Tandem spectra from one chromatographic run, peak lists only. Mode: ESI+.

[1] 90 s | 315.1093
149.058 : 1000; 105.031 : 196; 313.163 : 160; 177.090 : 139; 150.058 : 136; 149.026 : 69; 297.147 : 65; 281.098 : 55; 178.093 : 50; 280.159 : 50; 295.197 : 50; 313.209 : 50; 160.987 : 48; 106.037 : 45; 284.874 : 45

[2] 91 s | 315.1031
149.057 : 1000; 105.031 : 554; 313.161 : 141; 150.061 : 78; 178.074 : 76; 177.087 : 73; 106.036 : 68; 268.079 : 68; 185.093 : 65; 272.268 : 65; 147.975 : 62; 169.047 : 59; 226.042 : 59; 147.011 : 57; 171.079 : 57; 107.085 : 54; 150.101 : 54; 281.952 : 54; 151.061 : 46

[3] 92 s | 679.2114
365.133 : 1000; 337.103 : 733; 366.135 : 306; 338.106 : 168; 367.143 : 127; 339.109 : 80; 406.156 : 63; 327.197 : 61; 337.195 : 58; 380.044 : 58; 386.134 : 58; 303.113 : 55; 369.174 : 52; 537.012 : 52

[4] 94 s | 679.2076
365.131 : 1000; 337.102 : 586; 366.135 : 308; 338.103 : 165; 105.034 : 70; 267.061 : 58; 601.289 : 53; 153.986 : 51; 364.995 : 51; 433.871 : 48; 542.949 : 48; 550.475 : 48; 585.083 : 48; 651.532 : 48; 367.142 : 39; 339.094 : 36

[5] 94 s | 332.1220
149.058 : 1000; 105.032 : 226; 150.060 : 199; 149.028 : 62; 119.047 : 60; 153.016 : 60; 269.092 : 60; 310.110 : 60; 106.030 : 55; 146.053 : 55; 265.889 : 55; 290.055 : 55; 133.080 : 52; 151.067 : 52; 130.930 : 47

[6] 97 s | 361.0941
163.073 : 1000; 105.033 : 294; 199.057 : 204; 164.078 : 180; 106.035 : 165; 125.020 : 147; 140.046 : 117; 136.050 : 78; 230.101 : 75; 250.090 : 75; 272.012 : 75; 261.068 : 72; 349.874 : 72; 359.064 : 72; 153.053 : 66; 155.069 : 66; 279.075 : 66; 341.263 : 66; 239.108 : 63; 265.180 : 63; 333.075 : 63; 243.007 : 60

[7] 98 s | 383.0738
185.038 : 1000; 299.066 : 882; 305.086 : 853; 381.264 : 853; 225.105 : 823; 220.034 : 764; 183.102 : 705; 222.057 : 705; 159.116 : 676; 366.166 : 676; 181.083 : 647; 337.176 : 647; 147.038 : 618; 223.098 : 618; 355.190 : 618; 358.077 : 618; 137.996 : 588; 177.044 : 588; 221.039 : 559; 331.214 : 559; 361.207 : 559; 321.115 : 470

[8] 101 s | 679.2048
365.133 : 1000; 337.103 : 401; 366.138 : 346; 338.104 : 117; 367.134 : 58; 397.095 : 47; 339.116 : 43; 581.553 : 43; 508.576 : 41; 642.268 : 41; 368.151 : 40; 507.505 : 40; 387.385 : 38; 507.003 : 38; 105.032 : 36; 192.074 : 36; 297.048 : 36; 366.265 : 36; 367.994 : 36

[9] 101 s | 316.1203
149.057 : 1000; 105.032 : 539; 150.060 : 222; 106.038 : 80; 177.088 : 62; 301.132 : 62; 273.168 : 52; 102.901 : 47; 209.075 : 47; 249.022 : 47

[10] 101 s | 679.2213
365.133 : 1000; 337.102 : 934; 366.138 : 291; 338.107 : 218; 339.109 : 57; 367.134 : 41; 513.993 : 32; 575.747 : 32; 267.132 : 31; 243.094 : 29; 422.080 : 29; 667.667 : 29; 337.012 : 28; 368.144 : 28; 157.016 : 27; 205.055 : 27; 339.041 : 27; 676.289 : 27; 331.922 : 24; 362.175 : 24; 396.054 : 24; 519.162 : 24

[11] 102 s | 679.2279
365.134 : 1000; 337.101 : 674; 366.139 : 314; 338.110 : 87; 360.927 : 68; 193.009 : 63; 366.094 : 63; 386.920 : 58; 542.041 : 58; 575.032 : 56; 123.078 : 53; 223.149 : 48; 284.991 : 48; 299.837 : 48; 444.001 : 48; 273.135 : 46; 295.201 : 46; 298.870 : 46; 557.152 : 46; 607.022 : 46; 367.131 : 36

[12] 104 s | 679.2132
365.133 : 1000; 337.102 : 687; 366.137 : 277; 338.099 : 144; 367.141 : 87; 229.083 : 62; 372.079 : 62; 365.280 : 57; 493.428 : 53; 635.965 : 53; 410.974 : 50; 517.049 : 50; 529.625 : 50; 640.662 : 50; 233.069 : 48; 337.363 : 46; 111.051 : 43; 371.968 : 43; 509.132 : 43

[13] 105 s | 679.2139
365.133 : 1000; 337.101 : 696; 366.136 : 277; 338.106 : 216; 526.518 : 79; 268.999 : 76; 205.018 : 70; 222.060 : 61; 583.045 : 58; 645.224 : 58; 339.098 : 55; 367.132 : 52

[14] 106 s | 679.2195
365.133 : 1000; 337.102 : 939; 366.136 : 324; 338.105 : 82; 365.191 : 70; 367.134 : 70; 601.528 : 63; 472.985 : 58; 485.278 : 58; 535.097 : 56; 567.524 : 56; 521.117 : 51; 132.981 : 48; 292.979 : 48; 433.917 : 48; 639.354 : 48; 243.093 : 46; 454.113 : 46; 339.107 : 31

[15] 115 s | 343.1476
163.073 : 1000; 105.031 : 521; 106.034 : 197; 164.075 : 100; 94.953 : 52; 224.020 : 50; 329.676 : 50; 264.840 : 48; 93.016 : 46; 272.039 : 46; 199.016 : 44; 321.130 : 44; 327.169 : 44; 275.074 : 42; 311.941 : 42; 341.153 : 42; 165.071 : 40; 173.088 : 38; 327.088 : 36

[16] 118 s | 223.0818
206.081 : 1000; 123.076 : 848; 207.099 : 826; 141.955 : 696; 113.097 : 630; 147.047 : 630; 109.103 : 587; 119.086 : 543; 140.976 : 543; 210.027 : 543; 105.066 : 522; 109.065 : 522; 105.032 : 500; 121.024 : 500; 165.124 : 500; 175.039 : 500; 175.115 : 500; 181.082 : 500; 203.073 : 500; 151.074 : 478; 159.971 : 478; 207.061 : 478

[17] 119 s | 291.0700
139.037 : 1000; 123.043 : 385; 207.059 : 191; 140.038 : 180; 165.052 : 177; 201.113 : 124; 283.028 : 112; 147.041 : 98; 231.052 : 98; 249.071 : 93; 145.055 : 79; 133.064 : 76; 99.045 : 73; 91.052 : 70; 187.079 : 70; 163.038 : 67; 229.161 : 67; 240.038 : 67; 241.037 : 67; 136.043 : 65; 143.046 : 65; 180.989 : 65

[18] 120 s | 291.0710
139.037 : 1000; 123.042 : 484; 165.053 : 151; 207.063 : 128; 147.042 : 118; 140.041 : 88; 124.047 : 43; 105.032 : 29; 179.067 : 27; 273.076 : 27; 249.071 : 26; 166.056 : 25; 181.046 : 25; 169.046 : 22; 151.038 : 21; 208.067 : 20

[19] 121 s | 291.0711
139.037 : 1000; 123.042 : 542; 207.062 : 224; 165.054 : 218; 147.042 : 174; 140.039 : 124; 124.047 : 76; 273.073 : 45; 169.048 : 38; 271.010 : 36; 111.040 : 36; 153.052 : 35; 151.036 : 34; 163.036 : 34; 166.056 : 32; 251.080 : 32; 201.111 : 32; 202.113 : 28; 249.071 : 26; 119.047 : 25; 161.054 : 25; 131.047 : 22

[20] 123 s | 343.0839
163.074 : 1000; 181.048 : 309; 105.031 : 262; 164.076 : 159; 325.087 : 69; 199.056 : 41; 109.025 : 36; 341.259 : 35; 140.043 : 34; 172.116 : 28; 283.026 : 27; 223.101 : 25; 123.029 : 24; 135.041 : 22; 141.172 : 22; 234.909 : 21; 153.054 : 20; 156.071 : 20; 165.080 : 20; 182.051 : 20; 185.042 : 20; 263.083 : 20

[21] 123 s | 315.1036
149.058 : 1000; 105.032 : 450; 313.160 : 124; 150.061 : 113; 177.091 : 80; 107.083 : 50; 149.026 : 50; 106.045 : 48; 225.009 : 46; 261.023 : 46; 123.043 : 44; 115.010 : 38; 185.085 : 38; 257.821 : 38; 287.116 : 38; 196.037 : 36; 205.044 : 36; 274.978 : 36; 291.068 : 36; 315.105 : 36; 271.016 : 32

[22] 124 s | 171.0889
169.047 : 1000; 141.053 : 810; 126.030 : 296; 109.027 : 265; 111.006 : 174; 142.056 : 157; 125.058 : 132; 151.040 : 101; 125.093 : 73; 110.032 : 66; 127.041 : 60; 143.056 : 51; 153.017 : 49; 150.050 : 46; 95.054 : 44; 157.052 : 44; 123.045 : 42; 131.924 : 42; 168.995 : 42; 116.068 : 40; 139.011 : 40; 142.109 : 40

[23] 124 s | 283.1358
265.135 : 1000; 239.013 : 500; 91.054 : 481; 117.072 : 461; 274.965 : 461; 139.105 : 442; 220.003 : 442; 221.003 : 442; 213.949 : 423; 217.867 : 423; 221.119 : 423; 224.976 : 423; 265.261 : 423; 133.089 : 404; 153.134 : 404; 215.015 : 404; 281.134 : 404; 148.990 : 384; 253.054 : 384; 267.194 : 384; 175.078 : 365; 225.009 : 365

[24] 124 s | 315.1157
149.058 : 1000; 105.032 : 339; 150.060 : 120; 147.045 : 65; 164.071 : 65; 313.159 : 62; 139.002 : 60; 123.005 : 57; 143.101 : 57; 177.089 : 57; 151.063 : 55; 292.154 : 55; 127.031 : 52; 142.946 : 52; 182.989 : 52; 247.090 : 52; 298.011 : 52; 205.078 : 49; 215.135 : 49; 225.994 : 49; 272.257 : 39

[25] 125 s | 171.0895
169.048 : 1000; 141.052 : 939; 109.026 : 209; 113.046 : 206; 126.029 : 180; 111.003 : 134; 142.053 : 134; 151.070 : 115; 112.010 : 112; 125.053 : 108; 132.061 : 101; 150.042 : 97; 155.032 : 94; 160.072 : 94; 135.039 : 90; 155.105 : 90; 149.021 : 87; 154.021 : 87; 111.034 : 83; 131.999 : 83; 157.051 : 83; 107.048 : 79

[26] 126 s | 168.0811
149.115 : 1000; 131.106 : 230; 117.090 : 145; 150.118 : 142; 121.050 : 86; 147.033 : 86; 109.063 : 68; 132.106 : 67; 124.121 : 47; 132.063 : 44; 103.040 : 41; 105.029 : 38; 112.985 : 38; 165.112 : 38; 148.973 : 36; 121.099 : 35; 126.029 : 35; 158.970 : 35; 149.021 : 33; 163.027 : 33; 166.028 : 33; 109.024 : 32

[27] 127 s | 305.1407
137.058 : 1000; 138.060 : 293; 122.034 : 124; 94.037 : 99; 155.033 : 65; 165.055 : 63; 207.164 : 59; 249.043 : 59; 241.086 : 57; 167.057 : 55; 228.085 : 51; 242.100 : 51; 152.058 : 50; 137.091 : 48; 184.132 : 46; 269.099 : 46; 285.104 : 46; 303.196 : 46; 135.062 : 44; 227.116 : 44; 286.271 : 44; 134.026 : 42

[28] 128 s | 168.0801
149.115 : 1000; 131.103 : 211; 150.117 : 169; 117.088 : 146; 148.074 : 104; 139.049 : 94; 132.107 : 91; 158.069 : 88; 103.044 : 78; 157.048 : 78; 123.041 : 75; 127.078 : 75; 121.099 : 71; 123.085 : 71; 111.116 : 68; 153.087 : 65; 166.013 : 65; 109.022 : 62; 110.066 : 62; 121.059 : 62; 126.959 : 62; 105.035 : 58

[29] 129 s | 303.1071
137.058 : 1000; 122.033 : 196; 138.061 : 106; 273.111 : 78; 94.039 : 58; 241.082 : 48; 153.067 : 38; 285.110 : 37; 197.055 : 34; 170.071 : 33; 181.058 : 30; 195.078 : 27; 274.114 : 27; 109.063 : 24; 123.039 : 23; 213.087 : 22; 149.058 : 21; 253.087 : 21; 152.061 : 21

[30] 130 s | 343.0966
163.073 : 1000; 105.032 : 363; 181.047 : 173; 164.078 : 128; 110.033 : 83; 185.079 : 83; 327.100 : 75; 168.092 : 53; 106.036 : 49; 225.086 : 49; 166.174 : 47; 258.946 : 47; 328.086 : 47; 341.263 : 47; 154.060 : 45; 223.107 : 45; 129.065 : 43; 169.101 : 43; 240.059 : 43; 255.067 : 43; 323.118 : 43; 171.095 : 41

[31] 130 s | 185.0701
153.052 : 1000; 125.058 : 302; 154.059 : 240; 110.034 : 202; 170.054 : 147; 111.039 : 93; 111.084 : 85; 105.036 : 78; 155.064 : 78; 97.028 : 72; 145.921 : 70; 167.067 : 70; 137.098 : 67; 157.086 : 67; 105.935 : 65; 127.089 : 65; 140.042 : 65; 169.044 : 65; 127.038 : 62; 94.038 : 59; 119.084 : 59; 125.078 : 59

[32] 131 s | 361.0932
163.073 : 1000; 181.046 : 701; 105.032 : 340; 125.060 : 209; 164.076 : 205; 182.057 : 168; 199.056 : 164; 185.076 : 156; 343.102 : 131; 219.126 : 115; 265.108 : 102; 276.993 : 102; 113.056 : 94; 149.024 : 94; 153.053 : 94; 321.112 : 94; 110.032 : 90; 152.066 : 90; 195.114 : 86; 217.078 : 86; 342.259 : 86; 221.045 : 82

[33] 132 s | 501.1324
185.080 : 1000; 283.148 : 740; 498.158 : 740; 347.132 : 718; 241.052 : 631; 170.039 : 587; 461.092 : 587; 297.024 : 565; 311.109 : 544; 175.115 : 522; 458.108 : 500; 94.020 : 478; 137.059 : 478; 393.143 : 478; 430.132 : 478; 127.033 : 457; 139.040 : 457; 191.045 : 457; 498.651 : 457; 261.017 : 435; 337.096 : 435; 365.143 : 435

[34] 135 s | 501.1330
498.146 : 1000; 453.127 : 249; 499.151 : 207; 432.124 : 154; 153.056 : 141; 170.054 : 141; 185.080 : 141; 98.972 : 133; 283.142 : 133; 239.025 : 116; 267.012 : 108; 124.989 : 104; 479.510 : 104; 499.088 : 104; 180.035 : 100; 192.044 : 100; 244.152 : 100; 273.082 : 100; 372.098 : 100; 386.208 : 100; 455.126 : 100; 238.995 : 95

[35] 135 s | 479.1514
281.099 : 1000; 209.078 : 986; 227.088 : 806; 185.078 : 765; 197.077 : 520; 194.056 : 313; 251.089 : 308; 311.111 : 255; 263.088 : 243; 182.055 : 236; 299.110 : 200; 167.068 : 186; 179.031 : 152; 153.051 : 147; 282.102 : 146; 293.100 : 146; 228.095 : 135; 221.077 : 122; 210.082 : 119; 181.084 : 116; 329.121 : 110; 154.060 : 100

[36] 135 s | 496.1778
185.078 : 1000; 281.099 : 288; 209.078 : 274; 227.089 : 259; 153.053 : 205; 317.121 : 186; 125.057 : 167; 133.047 : 152; 299.111 : 140; 347.132 : 108; 154.059 : 75; 170.055 : 75; 318.123 : 73; 115.040 : 72; 432.125 : 70; 311.105 : 68; 194.057 : 65; 228.092 : 64; 348.130 : 61; 406.119 : 61; 150.076 : 59; 337.105 : 56

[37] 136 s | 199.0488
140.044 : 1000; 155.067 : 236; 141.046 : 194; 95.047 : 174; 123.042 : 167; 181.048 : 118; 176.978 : 104; 108.021 : 94; 124.046 : 87; 135.078 : 87; 183.070 : 87; 182.047 : 83; 97.030 : 80; 101.949 : 80; 91.052 : 76; 125.024 : 76; 128.947 : 76; 159.015 : 76; 167.032 : 76; 127.105 : 73; 149.055 : 73; 177.989 : 73

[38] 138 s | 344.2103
163.073 : 1000; 105.031 : 540; 327.201 : 193; 133.084 : 122; 164.078 : 120; 134.086 : 117; 261.145 : 68; 123.047 : 65; 130.978 : 60; 149.059 : 60; 171.095 : 60; 293.141 : 60; 303.106 : 60; 342.152 : 60; 185.080 : 57; 227.158 : 57; 165.079 : 55; 239.137 : 55; 316.048 : 55; 174.049 : 52; 206.164 : 52; 301.105 : 52

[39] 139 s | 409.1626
177.089 : 1000; 251.045 : 619; 375.137 : 619; 223.083 : 571; 185.077 : 547; 267.119 : 547; 323.114 : 547; 407.172 : 547; 303.120 : 524; 385.228 : 524; 184.024 : 500; 189.126 : 500; 209.152 : 500; 253.146 : 500; 261.110 : 500; 267.071 : 500; 269.076 : 500; 315.112 : 500; 335.102 : 500; 148.076 : 476; 226.981 : 476; 274.112 : 476

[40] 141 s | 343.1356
163.073 : 1000; 105.033 : 190; 106.035 : 124; 164.077 : 94; 270.078 : 61; 324.155 : 57; 98.974 : 54; 123.042 : 54; 169.122 : 54; 297.130 : 54; 163.037 : 50; 163.110 : 50; 165.079 : 50; 179.039 : 50; 195.098 : 50; 283.041 : 50; 284.059 : 48; 309.110 : 48; 172.011 : 46; 181.045 : 46; 139.002 : 44; 179.071 : 44

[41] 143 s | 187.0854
123.078 : 1000; 151.073 : 342; 105.070 : 237; 141.087 : 183; 169.082 : 129; 124.081 : 116; 167.103 : 116; 95.083 : 113; 112.042 : 78; 149.093 : 73; 153.089 : 70; 153.055 : 67; 105.144 : 65; 185.115 : 62; 105.934 : 59; 106.068 : 59; 167.131 : 59; 171.035 : 59; 96.086 : 57; 122.992 : 54; 139.072 : 54; 185.034 : 54

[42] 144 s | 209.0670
123.077 : 1000; 149.056 : 805; 207.139 : 688; 119.083 : 493; 95.084 : 467; 149.111 : 390; 177.052 : 364; 131.079 : 351; 166.051 : 351; 130.042 : 338; 134.100 : 338; 121.062 : 312; 126.094 : 312; 149.091 : 312; 173.132 : 312; 109.061 : 299; 167.067 : 299; 169.067 : 299; 143.084 : 286; 161.014 : 286; 96.088 : 273; 99.043 : 273

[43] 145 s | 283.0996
281.132 : 1000; 211.091 : 190; 247.240 : 190; 249.148 : 159; 163.071 : 153; 265.054 : 148; 99.038 : 138; 117.085 : 138; 159.080 : 138; 203.073 : 138; 103.050 : 132; 150.028 : 132; 245.066 : 132; 248.242 : 132; 111.117 : 127; 142.009 : 127; 139.105 : 122; 203.109 : 122; 241.009 : 122; 265.144 : 122; 270.124 : 122; 105.066 : 116

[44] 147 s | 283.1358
281.133 : 1000; 265.140 : 932; 201.125 : 491; 223.021 : 491; 125.094 : 474; 168.138 : 458; 217.808 : 458; 235.031 : 441; 263.096 : 424; 161.025 : 407; 267.071 : 407; 267.155 : 407; 165.090 : 390; 167.139 : 390; 201.080 : 390; 253.099 : 390; 271.039 : 373; 139.112 : 356; 144.092 : 356; 193.114 : 356; 201.052 : 356; 245.225 : 356

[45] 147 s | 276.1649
215.126 : 1000; 106.082 : 256; 259.173 : 226; 258.166 : 207; 216.128 : 177; 142.056 : 171; 247.087 : 165; 119.086 : 159; 243.125 : 152; 167.067 : 146; 139.075 : 140; 246.094 : 140; 257.100 : 140; 161.128 : 134; 224.097 : 134; 261.180 : 134; 123.041 : 128; 204.054 : 128; 218.114 : 128; 234.069 : 128; 241.055 : 128; 258.245 : 128

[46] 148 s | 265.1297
193.083 : 1000; 187.110 : 689; 249.112 : 497; 145.101 : 447; 247.133 : 424; 111.043 : 362; 159.076 : 350; 129.067 : 305; 175.072 : 299; 199.110 : 260; 211.109 : 260; 128.061 : 243; 131.044 : 243; 155.102 : 243; 251.129 : 243; 145.062 : 237; 229.121 : 237; 173.097 : 232; 121.064 : 226; 131.086 : 220; 177.123 : 215; 249.150 : 209

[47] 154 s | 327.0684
175.036 : 1000; 285.275 : 397; 325.159 : 347; 147.044 : 326; 119.047 : 251; 205.046 : 246; 226.177 : 241; 177.053 : 236; 103.073 : 211; 123.041 : 206; 217.043 : 201; 303.283 : 201; 286.283 : 151; 143.094 : 141; 254.064 : 141; 197.044 : 136; 103.052 : 131; 203.029 : 131; 308.125 : 131; 114.048 : 126; 149.021 : 126; 186.123 : 126

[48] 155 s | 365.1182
234.120 : 1000; 123.045 : 144; 187.062 : 144; 181.002 : 138; 235.019 : 138; 239.084 : 138; 266.061 : 133; 153.090 : 127; 213.040 : 127; 173.114 : 122; 234.032 : 122; 151.094 : 116; 152.115 : 116; 181.053 : 116; 322.064 : 116; 352.065 : 116; 121.064 : 111; 155.069 : 111; 233.042 : 111; 243.091 : 111; 256.832 : 111; 360.957 : 111

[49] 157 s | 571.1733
181.047 : 1000; 337.101 : 266; 343.100 : 199; 319.112 : 136; 199.055 : 130; 211.095 : 130; 182.052 : 117; 223.093 : 104; 326.086 : 97; 140.048 : 95; 301.108 : 95; 325.091 : 95; 157.063 : 93; 167.069 : 86; 241.071 : 82; 295.117 : 82; 569.198 : 82; 365.134 : 71; 535.185 : 71; 138.025 : 63; 283.079 : 60; 486.782 : 60

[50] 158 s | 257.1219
191.144 : 1000; 164.077 : 861; 199.092 : 767; 127.076 : 721; 163.072 : 721; 181.042 : 698; 121.109 : 651; 179.068 : 604; 135.085 : 581; 179.100 : 581; 241.191 : 581; 159.080 : 558; 106.085 : 535; 128.057 : 535; 169.116 : 535; 182.158 : 535; 187.008 : 535; 189.083 : 535; 205.078 : 535; 219.100 : 535; 221.152 : 535; 229.053 : 535

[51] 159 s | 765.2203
265.107 : 1000; 402.164 : 913; 603.192 : 891; 440.138 : 870; 173.057 : 805; 266.107 : 805; 219.098 : 740; 416.194 : 674; 275.051 : 652; 158.066 : 631; 288.057 : 631; 604.209 : 631; 762.237 : 631; 391.143 : 609; 498.165 : 609; 190.060 : 566; 442.101 : 566; 205.090 : 522; 247.001 : 522; 257.011 : 522; 586.186 : 522; 605.227 : 522

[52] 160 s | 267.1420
249.110 : 1000; 250.113 : 160; 115.052 : 130; 141.067 : 127; 128.059 : 113; 265.138 : 106; 204.075 : 82; 216.075 : 74; 187.073 : 72; 189.089 : 68; 144.054 : 65; 219.097 : 63; 155.060 : 60; 129.068 : 58; 231.100 : 57; 173.057 : 52; 142.072 : 44; 131.048 : 42; 145.062 : 41; 116.060 : 40; 157.064 : 38; 251.114 : 38

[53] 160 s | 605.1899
250.116 : 1000; 365.133 : 851; 249.116 : 839; 267.154 : 828; 602.215 : 804; 603.215 : 713; 261.110 : 494; 444.223 : 425; 181.056 : 345; 105.034 : 333; 602.711 : 333; 265.134 : 310; 167.070 : 299; 414.136 : 299; 266.103 : 287; 351.065 : 276; 433.183 : 276; 252.121 : 264; 283.138 : 264; 395.085 : 264; 113.950 : 253; 219.054 : 253

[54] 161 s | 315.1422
149.057 : 1000; 279.134 : 495; 105.032 : 237; 211.074 : 217; 177.090 : 142; 297.142 : 133; 225.090 : 110; 237.087 : 100; 280.142 : 96; 313.162 : 91; 123.039 : 87; 212.077 : 84; 115.054 : 73; 107.046 : 71; 298.148 : 69; 145.066 : 62; 167.101 : 62; 241.081 : 62; 151.036 : 48; 172.098 : 48; 192.089 : 48; 190.069 : 46

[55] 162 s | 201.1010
129.054 : 1000; 111.042 : 935; 101.058 : 414; 183.101 : 290; 147.061 : 266; 199.128 : 260; 130.053 : 219; 159.947 : 219; 170.061 : 148; 176.069 : 148; 135.030 : 142; 161.078 : 142; 165.128 : 142; 172.128 : 142; 113.048 : 136; 135.110 : 136; 181.085 : 136; 109.101 : 130; 165.087 : 130; 141.049 : 124; 185.009 : 124; 155.102 : 118

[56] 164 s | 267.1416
265.101 : 1000; 207.063 : 486; 265.133 : 357; 209.072 : 300; 229.068 : 257; 159.078 : 229; 106.075 : 207; 137.131 : 193; 217.078 : 193; 143.096 : 186; 132.958 : 179; 163.077 : 179; 208.135 : 179; 134.093 : 171; 168.068 : 171; 199.106 : 171; 206.141 : 164; 249.115 : 164; 144.054 : 157; 149.023 : 157; 153.087 : 157; 207.094 : 157

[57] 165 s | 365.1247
207.061 : 1000; 91.050 : 246; 363.138 : 228; 243.096 : 222; 363.235 : 211; 204.978 : 205; 244.102 : 199; 204.054 : 193; 263.015 : 193; 306.989 : 181; 209.112 : 158; 152.957 : 152; 249.148 : 152; 135.009 : 140; 243.140 : 140; 267.015 : 140; 327.043 : 134; 327.125 : 134; 148.047 : 129; 207.998 : 129; 278.034 : 129; 307.985 : 129

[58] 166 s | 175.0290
119.047 : 1000; 147.041 : 844; 157.036 : 280; 120.048 : 214; 148.044 : 202; 150.035 : 183; 145.023 : 152; 129.043 : 105; 123.041 : 93; 129.065 : 93; 160.055 : 93; 104.023 : 89; 117.029 : 89; 91.053 : 82; 173.087 : 82; 160.025 : 78; 173.129 : 78; 103.054 : 74; 105.034 : 74; 106.991 : 74; 130.038 : 74; 132.018 : 54

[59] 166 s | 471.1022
247.055 : 1000; 207.063 : 281; 265.068 : 268; 248.059 : 196; 208.067 : 121; 433.156 : 116; 317.053 : 90; 299.040 : 82; 469.132 : 77; 265.115 : 70; 452.204 : 70; 103.051 : 67; 153.045 : 67; 151.041 : 64; 325.141 : 64; 97.063 : 62; 221.003 : 62; 223.030 : 62; 462.108 : 62; 141.065 : 59; 169.052 : 59; 432.932 : 59

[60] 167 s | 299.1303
297.159 : 1000; 177.090 : 919; 207.060 : 887; 257.250 : 838; 262.136 : 677; 258.249 : 500; 265.144 : 500; 141.077 : 468; 231.070 : 468; 105.034 : 452; 183.049 : 419; 121.029 : 403; 189.058 : 403; 194.052 : 403; 231.132 : 403; 153.084 : 387; 171.121 : 387; 198.120 : 387; 235.171 : 387; 263.990 : 387; 103.073 : 371; 107.040 : 371

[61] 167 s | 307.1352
305.144 : 1000; 181.045 : 964; 207.066 : 928; 235.058 : 928; 182.049 : 892; 267.123 : 857; 147.055 : 821; 175.031 : 821; 183.059 : 821; 254.058 : 821; 265.066 : 821; 147.026 : 786; 155.837 : 786; 101.058 : 750; 225.143 : 750; 130.056 : 714; 245.228 : 714; 249.167 : 714; 269.063 : 714; 103.095 : 679; 135.108 : 679; 234.090 : 679

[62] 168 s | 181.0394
153.053 : 1000; 171.063 : 561; 123.005 : 328; 154.056 : 328; 151.050 : 249; 125.061 : 222; 179.065 : 217; 126.063 : 212; 159.968 : 206; 97.067 : 196; 93.034 : 191; 110.034 : 191; 108.019 : 185; 130.004 : 164; 167.031 : 164; 179.097 : 164; 164.117 : 159; 175.034 : 143; 137.093 : 132; 149.028 : 132; 151.067 : 132; 161.095 : 132

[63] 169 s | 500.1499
181.048 : 1000; 343.100 : 302; 199.057 : 127; 344.102 : 117; 325.087 : 105; 167.066 : 101; 182.051 : 81; 279.118 : 58; 153.053 : 55; 345.107 : 55; 283.081 : 51; 220.999 : 40; 239.118 : 40; 127.033 : 39; 273.030 : 39; 326.091 : 38; 373.090 : 38; 391.112 : 38; 125.059 : 36; 138.040 : 36; 323.064 : 36; 206.987 : 35

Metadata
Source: Homo sapiens
Instrument: maXis
Material: skin swab
Data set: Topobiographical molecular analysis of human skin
